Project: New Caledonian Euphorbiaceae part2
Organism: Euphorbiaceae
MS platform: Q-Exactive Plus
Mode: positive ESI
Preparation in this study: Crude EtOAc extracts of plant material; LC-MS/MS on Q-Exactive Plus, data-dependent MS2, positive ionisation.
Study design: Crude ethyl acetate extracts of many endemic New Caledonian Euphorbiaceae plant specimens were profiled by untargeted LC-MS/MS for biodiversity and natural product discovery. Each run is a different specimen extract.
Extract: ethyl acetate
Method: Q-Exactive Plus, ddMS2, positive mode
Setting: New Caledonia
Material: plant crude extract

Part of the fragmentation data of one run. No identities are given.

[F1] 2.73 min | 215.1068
215.1065 100
173.0596 55
129.0699 22
187.1116 17
169.1011 16
161.0595 15
145.0646 10
171.1169 9
179.0854 6
143.0855 6

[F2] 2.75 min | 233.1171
215.1063 100
187.1115 73
173.0597 44
161.0594 40
233.1173 38
81.0703 35
121.0648 32
169.1016 26
93.0702 24
159.1163 19

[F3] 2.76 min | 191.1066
109.0650 100
145.1011 92
191.1064 60
105.0701 21
147.1167 14
119.0856 12
173.0960 12
131.0855 10
163.1116 8
61.0113 7

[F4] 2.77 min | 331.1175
253.0855 100
225.0906 70
161.0595 45
137.0596 42
221.0593 35
254.0920 21
114.0911 16
193.0644 16
213.0907 15
64.9743 14

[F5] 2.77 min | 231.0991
231.0992 100
170.9559 5
203.9386 5
61.0114 4
226.9547 4
157.1009 4
91.0546 4
185.9275 3
145.1011 3
84.9603 3

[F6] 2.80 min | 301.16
301.1623 100
284.1273 24
285.1344 18
62.0191 8
286.1388 6

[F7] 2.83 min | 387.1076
207.0285 100
131.0491 91
162.0672 90
114.0916 44
337.0704 39
150.0674 39
209.0441 35
179.0337 28
137.0597 23
263.0543 22

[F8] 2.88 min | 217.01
157.0109 100
61.0113 12
139.0003 7
174.9846 5

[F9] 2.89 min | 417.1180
161.0595 100
192.0779 74
132.0570 72
160.0516 48
367.0807 40
207.0284 34
131.0491 29
114.0914 26
133.0649 21
175.0751 17

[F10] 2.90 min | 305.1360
305.1346 100
149.0570 12
228.9273 8
246.9386 5
179.0679 3
114.0907 2
81.0699 2
61.0113 2
285.7719 2
167.1156 2

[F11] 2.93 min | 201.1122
111.0443 100
101.0600 88
57.0706 83
55.0549 72
85.0652 71
129.0546 54
83.0497 28
201.1114 28
155.9746 15
177.9563 9

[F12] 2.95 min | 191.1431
191.1428 100
173.1323 56
133.1011 55
109.1014 55
107.0857 51
121.1013 44
135.0804 39
131.0854 36
147.1169 23
149.1324 21

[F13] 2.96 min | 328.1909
226.1224 100
241.1458 79
270.1487 12
227.1275 10
242.1493 8
213.1149 7
240.1384 6
212.1066 6
310.1797 5

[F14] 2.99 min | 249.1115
137.0595 100
249.1100 96
125.0233 74
81.0702 31
188.9249 27
93.0701 25
111.0444 21
139.0389 21
107.0856 19
123.0806 18

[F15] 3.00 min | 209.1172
95.0858 100
93.0702 90
135.1168 76
107.0857 74
79.0547 58
145.1010 57
81.0703 49
163.1116 44
55.0549 33
67.0548 31

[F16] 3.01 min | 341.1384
137.0596 100
291.1012 77
271.0961 45
114.0914 38
263.1059 36
187.0751 36
239.0699 33
270.0886 31
175.0752 29
189.0909 25

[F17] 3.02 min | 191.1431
191.1428 100
173.1324 30
107.0857 29
133.1011 28
149.0960 23
135.0802 21
121.1010 20
131.0857 18
145.1010 18
61.0112 15

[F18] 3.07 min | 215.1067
215.1064 100
173.0595 50
129.0698 22
161.0595 16
169.1009 16
187.1115 15
171.1164 10
145.0646 9
159.1168 7
69.0341 6

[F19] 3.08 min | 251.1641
177.0910 100
233.1532 61
95.0858 50
187.1480 46
81.0703 36
123.0806 36
135.0802 35
121.0647 35
93.0702 31
107.0857 29

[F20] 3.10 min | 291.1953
291.1940 100
81.0703 74
135.0802 62
149.0962 59
119.0854 57
107.0494 46
145.1010 46
95.0860 41
105.0701 41
131.0856 39

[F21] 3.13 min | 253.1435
123.0442 100
161.1326 19
189.1272 14
170.0481 11
147.0803 10
107.0858 9
109.1016 8
119.0857 7
171.1169 7
101.0951 7

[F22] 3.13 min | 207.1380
123.0442 100
161.1325 51
147.0804 27
119.0857 25
95.0859 24
189.1273 19
123.0805 18
67.0549 15
133.1012 14
105.0702 14

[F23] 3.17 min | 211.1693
99.0808 100
109.1014 33
95.0496 29
137.0960 27
95.0858 27
155.1064 25
81.0703 14
83.0860 13
99.0444 11
119.0855 11

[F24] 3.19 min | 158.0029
106.9921 100
125.0025 93
97.0079 29
128.9507 29
55.9350 23
78.9975 19
135.9451 15
115.9641 11
146.9612 7
117.9595 6

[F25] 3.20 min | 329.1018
297.0753 100
253.0857 32
205.0493 31
238.0619 29
161.0600 27
279.0647 24
269.0800 22
225.0910 20
311.0912 18
221.0594 12

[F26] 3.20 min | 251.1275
125.0233 100
107.0857 17
139.0388 16
55.0549 14
125.0960 14
69.0340 13
93.0703 12
81.0704 12
97.1015 12
113.0236 11

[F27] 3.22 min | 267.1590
157.0858 100
111.0806 85
139.0753 26
175.0752 7
158.0895 6
69.0704 6
147.1169 5
93.0702 5
231.1382 5
97.0652 4

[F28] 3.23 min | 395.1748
98.0966 100
311.1165 55
182.1536 17

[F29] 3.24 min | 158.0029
106.9922 100
125.0026 96
97.0079 29
128.9508 29
55.9351 23
78.9975 20
135.9453 14
111.0807 13
115.9642 11
146.9612 7

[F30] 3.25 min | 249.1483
93.0702 100
175.0752 54
95.0860 50
121.0646 45
121.1013 41
109.0652 39
81.0707 36
203.1427 33
249.1477 28
213.1277 28

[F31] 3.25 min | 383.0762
383.0755 100
191.0336 76
179.0336 53
177.0544 17
368.0521 14
163.0387 14
114.0915 11
68.9976 11
192.0412 10
135.0442 8

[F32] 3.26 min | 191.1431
107.0858 100
109.1013 92
191.1427 92
121.1012 79
173.1324 66
131.0854 61
133.1010 58
71.0496 47
147.1167 39
135.0805 29

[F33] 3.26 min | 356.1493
356.1484 100
178.0860 54
341.1248 38
176.0704 14
64.8927 13
164.0465 12
326.1013 7
340.1178 7
259.0862 3
137.0594 3

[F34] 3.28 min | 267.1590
157.0858 100
111.0806 77
139.0752 26
69.0705 7
95.0858 6
97.0650 5
158.0892 5
175.0749 4
93.0703 4

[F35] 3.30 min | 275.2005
133.1011 100
275.2002 91
119.0857 77
147.1165 74
105.0702 73
107.0858 48
81.0703 45
91.0545 41
93.0701 34
95.0857 32

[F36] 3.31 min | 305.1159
169.0534 100
213.0430 60
187.0641 47
279.1268 42
231.0537 34
195.0338 11
245.0470 6
56.9653 6
228.9283 5
185.0480 5

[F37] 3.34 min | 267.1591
157.0858 100
111.0807 90
139.0753 33
69.0704 7
93.0702 5
97.0650 5
158.0893 4
245.0462 4

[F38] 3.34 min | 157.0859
111.0807 100
106.9922 21
69.0705 12
139.0753 11
93.0703 10
125.0026 10
83.0496 10
157.0858 9
97.0652 8
115.9642 8

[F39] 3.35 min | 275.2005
275.2002 100
133.1012 94
147.1168 82
119.0857 77
105.0702 76
91.0546 48
81.0704 41
93.0703 39
95.0860 36
67.0549 33

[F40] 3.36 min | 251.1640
123.0805 100
177.0909 94
233.1533 82
95.0859 80
187.1481 51
215.1429 43
137.0961 40
111.0808 21
197.1327 21
135.0803 19

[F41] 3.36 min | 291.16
181.0834 100
182.0865 4

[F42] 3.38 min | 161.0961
133.1012 100
161.0959 34
105.0701 34
91.0546 8
119.0857 7
131.0855 4

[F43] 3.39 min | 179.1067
133.1012 100
179.1066 83
161.0960 58
107.0858 43
93.0703 22
121.0649 15
105.0701 10
134.1045 5
135.1169 5
119.0858 5

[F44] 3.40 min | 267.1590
157.0859 100
111.0807 88
139.0754 35
97.0650 23
95.0860 16
121.0651 16
133.1010 15
119.0856 15
69.0705 15
93.0704 14

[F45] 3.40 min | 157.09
125.0026 100
106.9922 94
115.9642 43
97.0079 32
111.0806 30
78.9975 18
74.9381 14
133.9746 8
69.0705 5
126.9553 5

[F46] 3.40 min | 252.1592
234.1486 100
216.1381 38
122.0601 34
206.1536 16
110.0603 12
235.1520 9
96.0448 7
150.0913 5
124.0393 5
95.0859 4

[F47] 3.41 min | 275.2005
133.1011 100
275.1998 100
105.0700 95
119.0857 92
147.1165 86
93.0702 45
91.0546 44
81.0702 39
145.1010 37
67.0548 36

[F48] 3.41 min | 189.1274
189.1272 100
171.1165 71
156.0932 27
147.1165 26
119.0855 19
145.1012 18
159.1167 17
64.9461 14
144.9469 13
147.0804 11

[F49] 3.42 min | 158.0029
125.0026 100
106.9922 99
97.0079 30
128.9508 26
55.9351 23
78.9975 19
135.9453 13
115.9643 10
146.9613 6
117.9597 5

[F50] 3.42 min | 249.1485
137.0596 100
107.0858 15
81.0704 12
79.0547 8
109.0650 8
111.0443 7
138.0629 5
185.1324 4
125.0598 4
135.0805 4

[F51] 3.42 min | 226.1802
180.1745 100
83.0860 78
81.0704 73
95.0859 56
163.1482 51
97.1015 50
107.0858 46
121.1012 41
226.1798 32
69.0705 31

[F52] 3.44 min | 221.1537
137.0597 100
175.1481 20
161.0959 17
81.0704 14
111.0442 13
203.1430 13
95.0858 13
174.9845 13
93.0703 12
109.0651 10

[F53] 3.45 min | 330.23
298.0465 100
315.0496 98
316.0575 96
281.0438 48
301.0334 35
273.0375 21
297.0377 21
270.0518 14

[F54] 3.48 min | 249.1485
137.0596 100
107.0857 20
64.0013 18
81.0701 13
79.0545 11
105.0703 11
135.0806 11
109.0654 11
185.1312 10
119.0858 9

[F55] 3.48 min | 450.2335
155.0701 100
173.0806 23
217.1068 17
111.0441 13
63.9358 6
433.2054 5

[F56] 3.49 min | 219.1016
189.0909 100
174.0674 46
219.1013 42
201.0907 40
131.0854 33
159.0804 25
141.0699 18
157.0648 18
159.0066 16
169.0644 16

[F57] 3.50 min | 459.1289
161.0596 100
192.0780 60
245.0440 47
367.0813 44
132.0571 42
209.0805 30
205.0492 27
160.0520 25
149.0596 21
207.0283 21

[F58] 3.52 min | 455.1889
455.1881 100
114.0918 3
95.0859 2
138.1010 1
66.9664 1
270.8748 1
199.9486 1
154.9660 1

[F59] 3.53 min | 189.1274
131.0854 100
189.1271 85
147.1167 49
147.0802 28
119.0855 22
171.1167 21
133.1011 15
144.9473 14
145.1011 10
161.0955 10

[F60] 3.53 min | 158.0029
106.9922 100
125.0026 98
97.0079 31
128.9508 27
55.9351 20
78.9975 19
135.9453 12
115.9642 11
146.9611 7
117.9596 6

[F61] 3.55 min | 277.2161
93.0703 100
107.0858 69
81.0703 66
277.2155 64
95.0859 47
67.0548 43
79.0546 43
135.1168 43
121.1011 41
109.1015 36

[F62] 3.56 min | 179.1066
133.1011 100
161.0959 72
179.1064 69
107.0857 55
93.0702 27
134.9560 25
121.0648 23
150.9508 21
161.0594 19
174.9846 18

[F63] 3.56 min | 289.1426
289.1407 100
137.0595 78
175.0753 50
229.1219 34
197.0956 28
253.1221 25
271.1326 25
221.0955 19
227.1070 19
81.0702 18

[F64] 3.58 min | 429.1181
162.0674 100
131.0492 87
337.0701 63
205.0492 38
179.0702 32
245.0441 27
207.0286 27
145.0647 22
161.0596 21
147.0439 19

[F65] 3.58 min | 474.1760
162.0674 100
337.0700 88
131.0492 68
179.0701 37
205.0497 37
161.0594 30
245.0443 26
207.0286 20
163.0751 19
387.1070 10

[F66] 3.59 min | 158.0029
106.9922 100
125.0026 97
97.0080 31
128.9508 26
55.9351 21
78.9975 20
135.9453 13
115.9643 11
146.9612 7
117.9596 5

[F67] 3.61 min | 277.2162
93.0703 100
81.0703 68
107.0858 65
277.2155 61
135.1166 56
79.0546 54
121.1013 54
67.0548 51
95.0860 50
147.1165 32

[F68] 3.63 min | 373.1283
137.0596 100
253.0855 90
294.9547 61
281.0807 44
161.0597 37
225.0907 36
189.0542 25
222.0664 21
221.0593 21
238.0620 20

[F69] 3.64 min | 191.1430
191.1428 100
173.1324 51
107.0856 51
149.1322 36
133.1010 35
147.1166 33
121.1012 31
131.0854 29
135.0803 28
105.9631 27

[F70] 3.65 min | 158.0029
125.0026 100
106.9922 96
97.0079 32
128.9507 25
55.9351 21
78.9975 18
115.9642 13
135.9453 12
146.9612 7
117.9596 7

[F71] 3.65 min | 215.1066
215.1065 100
173.0596 48
129.0699 18
169.1010 17
187.1115 16
161.0596 15
171.1168 10
145.0644 8
197.0961 7
159.1162 6

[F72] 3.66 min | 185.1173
97.0288 100
131.0855 93
93.0702 73
121.1015 72
149.0961 58
121.0651 47
111.0443 45
81.0704 36
79.0548 32
57.0707 31

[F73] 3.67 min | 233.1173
215.1064 100
187.1117 57
161.0594 46
173.0596 44
233.1168 44
121.0649 38
81.0704 34
93.0702 24
129.0701 24
169.1012 23

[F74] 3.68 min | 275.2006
133.1012 100
119.0857 89
275.2002 80
105.0701 79
147.1166 74
81.0704 48
91.0545 42
145.1011 33
107.0857 32
131.0854 31

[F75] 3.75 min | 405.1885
289.1406 100
405.1875 70
290.1437 10
63.9342 9
63.9304 7

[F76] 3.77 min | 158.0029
125.0025 100
106.9922 98
97.0079 30
128.9507 25
55.9351 20
78.9975 19
115.9642 12
135.9452 11
146.9612 7
117.9596 6

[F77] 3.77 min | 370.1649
370.1643 100
192.1017 60
355.1412 26
164.0467 17
354.1331 17
190.0860 15
340.1172 12
324.1235 5
326.1386 4
193.1050 3

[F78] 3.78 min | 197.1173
125.0597 100
137.0596 92
179.1062 43
127.0388 41
174.9852 26
197.1171 26
151.1114 24
107.0857 23
161.0959 23
69.0340 21

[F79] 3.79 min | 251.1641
137.0596 100
205.1584 61
187.1478 24
95.0859 23
177.0906 22
145.1010 20
81.0704 17
131.0854 16
233.1534 15
123.0805 15

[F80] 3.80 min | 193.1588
135.1168 100
193.1587 72
107.0858 67
175.1480 64
133.1013 64
105.0701 37
119.0857 35
93.0701 28
111.0810 23
147.1166 22

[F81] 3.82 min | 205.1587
205.1583 100
145.1010 40
187.1482 27
131.0854 27
81.0703 24
107.0858 23
147.1164 23
95.0857 23
84.9600 22
121.1012 21

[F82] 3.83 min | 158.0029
106.9922 100
125.0025 98
97.0079 30
128.9507 22
78.9975 20
55.9351 20
115.9642 14
135.9453 11
111.0806 8
117.9596 7

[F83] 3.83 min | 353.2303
353.2287 100
81.0704 11
93.0703 9
95.0858 9
105.0696 8
123.0809 7
191.9232 7
91.0545 7
163.1107 6
316.9858 6

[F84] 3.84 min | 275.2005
133.1011 100
105.0702 82
119.0856 78
275.2000 75
147.1169 67
91.0546 41
81.0703 38
145.1007 33
131.0856 30
107.0858 28

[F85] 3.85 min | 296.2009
296.2003 100
227.1301 13
212.1065 9
93.0703 1
95.0857 1
228.1346 1
81.0702 1
107.0855 1
226.1219 1
67.0547 1

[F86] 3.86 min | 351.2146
351.2144 100
95.0858 29
67.0547 28
81.0702 23
93.0699 22
107.0857 12
79.0545 11
119.0855 10
105.0706 9
159.1168 9

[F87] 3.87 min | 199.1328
111.0443 100
125.0598 23
135.1169 21
145.1011 20
163.1116 17
128.9509 17
135.0805 16
107.0858 15
181.0493 14
181.1222 13

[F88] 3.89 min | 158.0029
106.9922 100
102.0916 69
125.0026 62
78.9975 21
128.9508 21
57.0706 19
97.0079 17
55.9351 16
115.9642 15
135.9452 9

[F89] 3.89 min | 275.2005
133.1013 100
275.2004 97
105.0702 87
119.0857 76
147.1168 75
91.0546 53
81.0704 44
107.0857 33
145.1011 33
95.0859 30

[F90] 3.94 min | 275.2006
133.1012 100
105.0702 98
119.0857 92
147.1167 77
275.2003 75
81.0703 69
93.0703 65
91.0546 58
107.0858 58
95.0859 51

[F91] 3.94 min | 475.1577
475.1574 100
114.0919 2
415.2433 1
259.8123 1
273.8177 1
109.1013 1
55.0549 1

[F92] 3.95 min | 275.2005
133.1012 100
275.2002 90
119.0856 76
105.0701 74
147.1167 64
91.0546 46
81.0703 46
93.0703 36
107.0858 32
95.0859 31

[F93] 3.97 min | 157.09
125.0026 100
106.9922 92
115.9642 70
111.0806 33
97.0079 29
74.9381 21
78.9975 18
133.9745 11
102.0916 7
92.9484 7

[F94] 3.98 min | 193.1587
99.0807 100
193.1585 82
133.1012 60
109.1013 57
135.1168 48
93.0702 47
137.0960 39
147.1166 37
107.0858 33
119.0857 30

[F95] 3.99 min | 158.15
125.0026 100
106.9922 98
97.0079 30
128.9508 28
55.9351 22
158.1538 21
78.9975 20
135.9452 13
102.0916 9
117.9596 9

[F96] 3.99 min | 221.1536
161.1323 100
119.0856 58
107.0857 45
133.1011 43
221.1533 43
203.1428 40
105.0702 31
121.1014 31
93.0702 27
174.9848 22

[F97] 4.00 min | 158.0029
106.9922 100
125.0026 91
97.0079 28
128.9508 23
78.9975 20
55.9351 16
115.9643 15
135.9452 10
102.0917 9
117.9597 7

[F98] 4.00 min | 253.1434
123.0442 100
99.0807 39
93.0704 22
135.1166 21
107.0858 21
189.1272 18
161.1327 17
109.1013 16
95.0857 15
133.1012 13

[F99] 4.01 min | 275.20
133.1012 100
105.0702 94
275.2003 90
119.0857 78
147.1167 68
91.0546 55
81.0704 40
93.0703 32
67.0548 31
95.0859 31

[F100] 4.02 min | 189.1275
189.1272 100
147.0803 66
171.1168 34
119.0854 28
105.0702 26
161.0963 25
161.1326 23
133.1010 22
69.0341 18
143.0855 17

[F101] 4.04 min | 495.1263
495.1276 100
114.0913 17
171.8076 9
137.0959 9
185.7820 8
224.0478 8
115.0929 8
211.8436 8

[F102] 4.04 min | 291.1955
135.0804 100
119.0857 54
81.0704 51
145.1012 43
131.0857 41
93.0702 41
109.0650 40
147.0802 39
79.0547 37
107.0857 36

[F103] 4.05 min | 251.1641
95.0858 100
111.0442 95
205.1587 78
107.0858 66
121.1013 62
109.1012 57
187.1480 53
55.0549 52
177.1639 51
137.0597 45

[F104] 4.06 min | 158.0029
106.9922 100
125.0026 96
97.0080 28
128.9508 21
78.9975 20
55.9351 16
115.9643 16
135.9453 10
117.9596 8
102.0917 7

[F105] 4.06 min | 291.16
291.1561 100
135.0804 89
81.0704 56
119.0856 51
105.0703 48
93.0704 45
145.1007 43
147.0802 42
107.0858 42
91.0546 40

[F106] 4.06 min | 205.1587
205.1586 100
145.1014 29
95.0860 26
187.1482 25
131.0854 24
81.0703 24
107.0859 19
121.1014 15
147.1166 15
105.0700 12

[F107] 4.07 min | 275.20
133.1011 100
119.0855 95
105.0701 85
275.1999 72
147.1170 66
91.0544 50
95.0857 45
93.0702 42
81.0702 41
107.0858 37

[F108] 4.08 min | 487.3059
454.3071 100
233.1171 78
455.3135 18
174.1488 16
427.2837 14
187.1481 12
205.1581 10
232.1090 9
269.1535 9
109.1016 8

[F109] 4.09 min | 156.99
125.0026 100
115.9642 92
106.9922 91
97.0079 30
74.9381 27
78.9975 18
133.9745 15
92.9485 10
126.9554 5
72.9377 4

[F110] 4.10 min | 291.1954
57.0342 100
135.0805 66
81.0704 55
67.0548 48
91.0545 48
131.0856 45
109.0650 44
119.0856 42
145.1009 42
105.0701 38

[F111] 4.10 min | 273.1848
273.1841 100
203.1064 96
231.1738 78
213.1636 68
69.0704 53
145.1011 52
157.1013 52
109.0648 48
161.0958 45
171.1162 32

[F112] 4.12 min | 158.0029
106.9922 100
125.0026 100
97.0079 33
128.9508 21
78.9975 19
55.9351 19
115.9643 16
135.9453 10
117.9597 9
74.9381 6

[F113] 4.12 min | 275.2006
133.1012 100
275.2003 92
105.0701 81
119.0856 80
147.1167 75
91.0546 50
81.0703 44
145.1011 39
95.0858 36
69.0705 34

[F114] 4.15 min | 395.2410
98.0968 100
311.1168 50
182.1536 16
335.2169 11
395.2387 7
312.1193 4
99.0999 4

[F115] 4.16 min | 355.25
81.0704 100
95.0858 95
93.0701 85
137.0957 71
121.1013 67
107.0857 63
67.0548 59
69.0704 58
177.1266 56
109.1014 52

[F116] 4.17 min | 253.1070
113.0235 100
207.1012 80
177.0544 73
175.0752 66
147.0802 55
165.0907 40
119.0857 36
137.0959 34
95.0858 32
149.0597 29

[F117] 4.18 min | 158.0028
106.9922 100
125.0026 99
97.0079 32
128.9508 20
78.9975 20
115.9642 17
55.9351 16
135.9453 10
117.9596 9
74.9381 7

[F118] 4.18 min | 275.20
133.1011 100
275.2000 79
119.0856 79
105.0701 73
147.1167 61
91.0546 45
81.0703 45
93.0702 38
107.0857 35
95.0858 29
